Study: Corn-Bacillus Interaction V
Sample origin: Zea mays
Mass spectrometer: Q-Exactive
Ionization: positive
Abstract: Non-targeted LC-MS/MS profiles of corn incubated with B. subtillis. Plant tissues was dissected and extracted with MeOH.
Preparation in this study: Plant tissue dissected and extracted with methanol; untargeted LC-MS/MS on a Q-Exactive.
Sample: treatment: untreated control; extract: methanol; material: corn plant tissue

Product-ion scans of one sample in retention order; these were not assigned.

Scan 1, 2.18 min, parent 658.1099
tall: [198.0342,254.0238,317.0714,373.0618,391.0723,447.0618,465.0724]
medium: [166.0520,184.0215,199.0422,200.0516,226.0297,227.0404,228.0482,238.0324,255.0345,299.0659,318.0812,329.0715,345.0733,363.0829,419.0766,448.0656,466.0752]
short: [189.0363,244.0434,256.0426,272.0371,287.0567,300.0698,301.0754,358.0420,374.0690,392.0807,467.0854,488.0984]

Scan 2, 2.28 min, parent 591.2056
tall: [232.0708,351.1055,591.2058]
medium: [175.0368,219.0632,233.0791,267.1202,365.1206,429.1716]
short: [85.0292,86.0975,105.0191,109.0295,127.0407,147.0816,176.0434,185.0448,212.0936,217.0508,220.0699,230.1052,268.1277,287.0579,299.0597,315.0542,337.0995,343.0876,352.1149,361.0292,363.1114,364.1133,365.0771,366.1310,381.1216,430.1803,561.2015]

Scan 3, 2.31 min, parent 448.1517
tall: [384.1534]
medium: [209.0811,224.0557,241.0949,259.1053,287.0551,299.0544,329.0657,353.0659,385.1563,448.1523]
short: [86.0966,149.0619,177.0542,181.0881,196.0605,225.0628,242.1014,257.0902,267.1154,339.0862,357.1297,365.0739,383.0762,384.0855,384.1058,386.1655,395.0842,413.0885,430.1938,431.0975]

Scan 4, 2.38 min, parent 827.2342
tall: [169.0473,185.0422,231.0476,246.0373,379.0876,409.0983,410.1030,440.1167]
medium: [95.0105,96.0183,97.0261,113.0210,125.0210,127.0367,128.0447,141.0523,157.0473,158.0552,186.0495,218.0414,230.0426,260.0528,277.0550,380.0917,441.1203]
short: [83.0105,114.0292,155.0313,156.0395,168.0394,200.0319,201.0370,203.0529,247.0406,278.0625,411.1066]

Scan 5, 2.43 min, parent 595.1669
tall: [118.0876,151.0411,295.0643,303.0493,307.0645,325.0763,337.0764,379.0890,391.0902,397.0932,409.0907,439.1112]
medium: [85.0291,86.0973,121.0299,127.0400,137.0247,209.0846,287.0592,308.0694,313.0741,349.0775,351.0910,353.0724,367.0869,392.0900,398.1006,421.0996,457.1198,463.1078,481.1201,505.1230,523.1300,541.1424,542.1458,559.1521]

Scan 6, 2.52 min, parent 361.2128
tall: [361.2126]
medium: [84.9598,190.1102,298.0230,316.0341,316.1655]
short: [81.0454,84.0453,86.0974,95.0613,102.9711,130.0506,149.0247,180.0420,191.1168,255.0087,270.0318,280.0155,288.0429,290.1896,297.9918,298.1604,299.0308,300.1698,317.1751,318.1809]

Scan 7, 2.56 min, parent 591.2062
tall: [232.0708,591.2046]
medium: [201.0371,203.0526,233.0809,323.0611,381.1313,407.0851,425.0965]
short: [85.0291,86.0974,95.0110,113.0217,137.0247,185.0443,202.0620,299.0588,303.0528,311.0605,313.0740,323.0226,328.0851,337.0742,341.0720,353.0726,365.0712,377.0202,382.1389,393.0675,395.0837,419.0839,437.0924,455.1036,473.1155,557.1352,575.1509]

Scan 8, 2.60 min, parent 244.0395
tall: [198.0075]
medium: [86.0966,179.9969,199.0107,216.0184,221.0272]
short: [166.0521,169.0876,197.0152]

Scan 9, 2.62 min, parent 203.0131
tall: [141.0259,150.0313]
medium: [84.9600,118.0235,127.0287,139.9824,159.0368]
short: [86.0974,126.0675,132.0220,162.0077,165.0443,179.9991,198.0072]

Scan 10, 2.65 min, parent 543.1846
tall: [137.0598,395.1272,396.1308,543.1844]
medium: [86.0973,140.0697,145.0621,166.0517,171.0135,175.0777,203.0558,211.0758,221.0635,222.0693,267.0705,279.1063,292.1064,311.1320,333.1134,377.0239,378.0851,397.1345,467.1526,468.1570]
short: [109.0294,120.0820,161.0610,187.0775,188.0330,199.0751,209.0293,251.1085,291.1050,310.1139,379.0909,447.3510]

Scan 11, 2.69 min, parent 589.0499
tall: [213.0371,377.0183]
medium: [140.0685,231.0470,259.0420,359.0065,378.0289,378.0858,395.0289,396.0973,424.0953,503.0501,504.0618,521.0684,527.0490]
short: [86.0973,98.9759,127.0401,214.0436,303.0524,327.0529,341.0033,396.0424,399.1235,528.0630]

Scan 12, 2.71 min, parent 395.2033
tall: [194.0448]
medium: [110.0724,120.0809,140.0718,156.0788,166.0518,173.1191,180.0430,185.0451,195.0499,364.1423]
short: [82.9653,84.0454,85.0291,86.0968,87.0921,109.0294,110.0615,127.0399,136.0629,147.0779,178.0760,201.7918,223.1101,231.0505,246.2187,263.1458,287.0562,304.1210,376.1859]

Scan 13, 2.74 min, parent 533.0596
tall: [361.0233,487.0546]
medium: [287.0547,343.0126,362.0266,379.0340,488.0577]
short: [85.0285,127.0406,161.0143,163.0412,166.0499,177.0554,325.0070,344.0164,360.9611,360.9810,380.0375,385.0307,403.0417,429.0492,469.0527,505.0659]

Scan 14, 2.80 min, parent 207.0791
tall: [84.9598,166.0500]
medium: [102.9703,125.9863,143.9969,167.0534]
short: [120.9808,149.0599]

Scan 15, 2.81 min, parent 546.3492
tall: [117.0910,175.1331,367.2693]
medium: [115.0767,118.0957,233.1748,251.1850,325.0752,349.0764,368.2723,379.0815,447.3497,511.1351]
short: [85.0295,86.0974,99.0811,101.0967,140.0697,176.1388,184.0756,193.1455,295.0642,307.0646,337.0759,391.0891,397.0972,421.1018,439.1110,493.1193]

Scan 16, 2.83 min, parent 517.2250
tall: [163.0390,207.0651,485.1995,517.2249]
medium: [86.0974,140.1088,145.0304,147.0459,164.0449,175.0415,232.0706,486.2021]
short: [85.0292,95.0499,120.0815,135.0453,136.0622,140.0702,166.0514,271.0620]

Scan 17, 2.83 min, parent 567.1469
tall: [166.0499,194.0450]
medium: [110.0615,123.0454,127.0402,138.0549,145.0514,167.0555,345.1072,401.1053,447.3549]
short: [95.0501,122.0616,177.0341,195.0507,208.0629,286.0734,300.0887,313.0871,328.0843,339.0656]

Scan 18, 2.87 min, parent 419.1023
tall: [166.0500,287.0544]
medium: [138.0550,249.1483,287.0247,288.0577]
short: [110.0613,153.0564,231.1407,376.2628]

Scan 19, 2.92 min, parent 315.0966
tall: [217.0610]
medium: [218.0644,298.2373,315.0972]
short: [287.0550,302.0431]

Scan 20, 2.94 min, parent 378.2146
tall: [136.0618,290.1361,310.2008]
medium: [81.0344,84.0453,120.0821,137.0669,163.0394,193.1251,207.1160,258.1144,264.1956,278.1792,292.1896,311.2088,361.2485]
short: [83.0861,86.0973,130.0508,146.1192,152.0720,260.1660,291.1448,360.2093]

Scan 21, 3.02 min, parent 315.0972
tall: [217.0610]
medium: [218.0644,315.0969]
short: [152.0453,180.0402,232.9280]

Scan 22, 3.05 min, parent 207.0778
tall: [84.9598,166.0500]
medium: [102.9703,125.9863,143.9969,167.0534]
short: [120.9809,149.0598]

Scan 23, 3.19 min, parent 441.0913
tall: [161.0211]
medium: [162.0245,276.0476,441.0910]
short: [140.0684,160.0365,194.0452,303.0576]

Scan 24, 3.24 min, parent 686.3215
tall: [265.0856,503.2659,504.2652,521.2770]
medium: [84.0817,119.0493,120.0584,153.1042,155.1200,184.1459,239.1903,265.0599,266.0931,419.2074,448.2281,462.2437,493.2907,505.2819,522.2855,548.2981,686.3297]
short: [84.0774,85.0770,91.0545,164.0956,200.1420,229.2052,251.0735,257.1989,262.0497,494.2910,549.2953]

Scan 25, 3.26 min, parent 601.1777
tall: [166.0501,209.0842,221.0558,359.0879]
medium: [138.0548,150.0562,167.0539,194.0451,210.0901,258.0800,286.0748,298.0593,299.0695,303.1022,313.0839,329.0647,331.0958,341.0828,360.0966]
short: [86.0972,110.0610,121.0656,125.0607,140.0697,149.0612,153.0925,177.0549,177.0684,181.0877,182.0940,193.0627,259.0802,330.0736,387.0882,391.1044,447.3571]

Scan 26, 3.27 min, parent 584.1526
tall: [138.0569,166.0502,177.0663,184.0735,221.0559,286.0710]
medium: [95.0502,110.0614,150.0570,167.0547,185.0795,193.0632,194.0478,222.0626,230.0822,258.0784,275.1073,285.0905,287.0785,293.0587,301.1218,303.0993,313.0857,331.0963,359.0945,391.7737,404.3231,447.3526]
short: [80.9173,86.0973,140.0706,151.0774,192.2323,554.1965,561.7099]

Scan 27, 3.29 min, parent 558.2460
tall: [231.1493,263.1391,393.2022]
medium: [140.0703,166.0525,208.1365,231.1275,232.1525,264.1461,265.1019,309.0868,394.2055]
short: [207.0798,263.1143,395.0795]

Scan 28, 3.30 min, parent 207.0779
tall: [84.9598,166.0500]
medium: [102.9703,125.9863,143.9969,167.0534]
short: [120.9809,149.0600]

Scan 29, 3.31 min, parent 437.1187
tall: [194.0448]
medium: [110.0611,149.0252,166.0516,176.0726,178.0885,195.0509,208.1001,362.2024,374.9812,388.9653,389.2095,392.9976,397.9955]
short: [81.0708,95.0495,133.1023,135.1179,138.0560,151.0767,177.1290,178.0510,184.0754,233.0947,344.1912,344.9740,362.9878,365.1619,372.1854,392.2131,407.2227,421.2383]

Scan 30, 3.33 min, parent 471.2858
tall: [402.2276,403.2314]
medium: [89.0606,225.0946,237.0951,239.1097,242.0974,307.1737,339.1967,367.1920,400.2188]
short: [137.0247,147.1029,197.0979,211.0770,254.1422,257.1190,311.1794,340.2021,349.1865,368.2011,381.0163,385.2068]

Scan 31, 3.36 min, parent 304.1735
tall: [271.1439,272.1471,304.1726]
medium: [137.0252,138.0286,145.0395,153.0203,154.0238,161.0711,165.0185,229.0537,230.0532,257.0488,258.0478,260.0597,283.0899,285.1213,286.0421,286.1279,301.0968]
short: [111.0084,166.0241,239.0981,271.1176,288.0546]

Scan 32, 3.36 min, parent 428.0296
tall: [377.0182]
medium: [118.0863,262.1230,359.0073,378.0211,395.0284]
short: [86.0974,145.1023,341.0006,396.0374]

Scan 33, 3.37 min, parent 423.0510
tall: [163.0389,377.0179,395.0277]
medium: [359.0138,378.0226]
short: [90.9774,93.0705,121.0300,136.0630,145.0296,153.0803,158.9889,164.0446,194.0473,277.1118,282.1699,288.9260,341.0022,362.1995,362.2391,396.0383]

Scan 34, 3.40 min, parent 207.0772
tall: [84.9598,166.0499]
medium: [102.9702,125.9862,143.9968,167.0534]
short: [120.9808,149.0597]

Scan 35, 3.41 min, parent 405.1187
tall: [194.0448,331.0808,405.1180]
medium: [86.0974,110.0612,120.0808,136.0635,166.0521,195.0483,270.0558,315.0489,316.0612,332.0841]
short: [95.0496,233.1687,246.1736,331.0434,360.2207,362.2010]

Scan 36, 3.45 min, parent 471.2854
tall: [402.2273,403.2313]
medium: [137.0249,225.0951,237.0939,307.1735,339.2010,367.1895,471.2917]
short: [120.0821,140.0694,239.1084,242.0973,257.1202,340.2046,349.1870,368.1974,384.2198,385.2104,404.2444,454.2751]

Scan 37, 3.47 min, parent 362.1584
tall: [169.0262,362.1577]
medium: [81.0702,113.0001,149.0253,250.1796,276.1599,294.1707]
short: [79.0549,84.0817,90.9771,91.0548,93.0708,95.0502,95.0861,97.0654,102.0921,105.0706,107.0866,121.1022,123.1182,133.1020,149.1341,159.1185,163.1134,177.1296,195.1396,221.0735,232.1729,232.9289,250.9418,251.1663,328.1587,344.2255,345.1389]

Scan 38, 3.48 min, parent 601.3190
tall: [601.3201]
medium: [166.0522,252.1636,285.1301,448.3086]
short: [84.0454,100.9425,137.0246,140.0699,156.1443,183.1518,230.1176,234.1512,384.1808,410.1295,455.2616,462.1820]

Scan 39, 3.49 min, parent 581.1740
tall: [137.0234,224.1284,280.1178]
medium: [184.0764,208.1367,262.1118,280.0889,281.1206,370.1279,388.1472,416.1337,417.1438]
short: [84.0814,86.0973,104.1078,135.0819,138.0569,152.0723,153.0569,352.0021,371.1367,397.1680,416.5121,446.3464,448.3563]

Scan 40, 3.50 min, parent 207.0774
tall: [84.9598,143.9969,166.0500,194.0448]
medium: [102.9703,125.9863,167.0534]
short: [95.0491,120.9809,149.0598,162.0075]
